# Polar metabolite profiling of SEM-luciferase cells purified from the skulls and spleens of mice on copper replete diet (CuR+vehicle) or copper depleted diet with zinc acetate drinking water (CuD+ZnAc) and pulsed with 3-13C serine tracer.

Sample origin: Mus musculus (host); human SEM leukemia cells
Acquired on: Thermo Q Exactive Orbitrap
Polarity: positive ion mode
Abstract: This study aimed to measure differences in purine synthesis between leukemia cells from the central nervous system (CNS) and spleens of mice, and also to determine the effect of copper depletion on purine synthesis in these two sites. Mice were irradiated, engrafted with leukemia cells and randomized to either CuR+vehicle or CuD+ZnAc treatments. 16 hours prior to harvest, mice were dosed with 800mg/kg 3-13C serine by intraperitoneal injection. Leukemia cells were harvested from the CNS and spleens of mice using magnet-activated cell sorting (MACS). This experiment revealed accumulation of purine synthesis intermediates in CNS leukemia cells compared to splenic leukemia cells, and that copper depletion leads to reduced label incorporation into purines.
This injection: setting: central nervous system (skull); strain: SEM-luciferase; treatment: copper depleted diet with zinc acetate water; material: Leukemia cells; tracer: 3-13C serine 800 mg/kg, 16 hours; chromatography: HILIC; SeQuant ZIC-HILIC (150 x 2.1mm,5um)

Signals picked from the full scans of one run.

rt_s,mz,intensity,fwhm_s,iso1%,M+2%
34,758.538,9.9e4,11,-,-
35,117.065,1.8e5,12,-,-
36,228.155,1.2e5,32,-,-
36,466.381,9.8e4,15,-,-
36,196.096,8.7e4,6,-,-
37,278.238,3.1e5,47,-,-
37,72.162,1.2e5,64,-,-
37,518.223,1.2e5,11,-,-
37,284.197,1.1e5,64,-,-
37,336.297,1.0e5,19,-,-
37,132.101,8.2e4,7,-,-
37,188.127,7.5e4,19,-,-
38,90.055,1.1e5,15,-,-
38,762.562,1.1e5,9,-,-
38,240.176,1.1e5,8,-,-
38,124.039,7.6e4,9,-,-
40,354.971,1.3e5,15,-,-
40,282.270,1.1e5,11,-,-
40,116.126,1.1e5,7,-,-
40,216.156,1.0e5,23,-,-
40,360.222,1.0e5,16,-,-
40,312.114,9.7e4,25,-,-
41,476.299,1.7e5,12,-,-
41,377.307,9.4e4,23,-,-
41,124.112,8.9e4,21,-,-
42,386.307,8.7e4,7,-,-
42,70.065,8.2e4,20,-,-
43,432.255,1.2e5,53,-,-
43,200.127,1.1e5,33,-,-
43,269.027,9.2e4,19,-,-
44,374.344,9.3e4,7,-,-
44,198.112,8.8e4,18,-,-
47,138.102,1.8e5,8,-,-
47,443.395,9.9e4,21,-,-
47,164.143,9.8e4,7,-,-
47,214.226,9.1e4,29,-,-
47,326.291,8.3e4,9,-,-
48,140.081,7.1e5,5,-,-
48,98.071,6.6e5,7,-,-
48,137.082,5.8e5,6,-,-
48,154.097,4.8e5,5,-,-
48,151.097,3.2e5,6,-,-
48,149.082,2.2e5,9,-,-
48,148.086,2.0e5,9,-,-
48,74.098,1.5e5,49,-,-
48,213.096,1.4e5,14,-,-
48,214.142,1.3e5,85,-,-
48,99.091,1.1e5,67,-,-
48,137.070,1.0e5,6,-,-
48,115.050,9.8e4,15,-,-
49,796.510,1.6e5,74,-,-
49,312.264,1.3e5,22,-,-
49,502.213,1.1e5,28,-,-
49,144.157,8.7e4,9,-,-
49,388.250,8.4e4,11,-,-
50,152.034,1.4e5,64,-,-
50,139.987,1.1e5,40,-,-
50,154.122,1.0e5,23,-,-
50,182.080,9.4e4,19,-,-
50,210.195,9.3e4,13,-,-
51,368.149,9.7e4,6,-,-
52,221.014,1.2e5,27,-,-
52,272.214,1.1e5,12,-,-
52,354.971,9.2e4,11,-,-
54,236.160,8.9e4,8,-,-
55,240.176,8.6e4,11,-,-
56,272.178,9.2e4,16,-,-
57,234.913,2.7e5,94,-,-
57,372.219,1.3e5,8,-,-
57,174.112,1.3e5,21,-,-
57,651.437,1.1e5,39,-,-
57,472.334,1.1e5,25,-,-
57,120.044,1.0e5,18,-,-
57,283.181,9.9e4,15,-,-
57,147.116,8.8e4,11,-,-
59,222.109,1.1e5,43,-,-
61,685.403,1.7e5,80,-,-
61,173.136,1.1e5,18,-,-
61,735.539,1.0e5,22,-,-
62,99.055,1.7e5,64,-,-
62,522.218,1.3e5,40,-,-
62,86.060,1.2e5,21,-,-
62,196.096,1.2e5,36,-,-
62,483.378,1.2e5,12,-,-
62,326.994,1.1e5,51,-,-
62,784.552,8.5e4,12,-,-
63,369.365,1.2e5,81,-,-
64,504.330,3.8e5,12,-,-
64,476.299,2.4e5,11,-,-
64,517.322,2.3e5,42,-,-
64,287.242,1.3e5,92,-,-
64,386.307,1.2e5,43,-,-
64,376.299,1.1e5,6,-,-
64,314.184,1.1e5,6,-,-
64,448.264,9.6e4,13,-,-
64,162.091,8.4e4,7,-,-
64,198.112,7.8e4,11,-,-
65,357.130,2.4e5,72,-,-
65,180.174,1.3e5,16,-,-
65,290.231,1.1e5,41,-,-
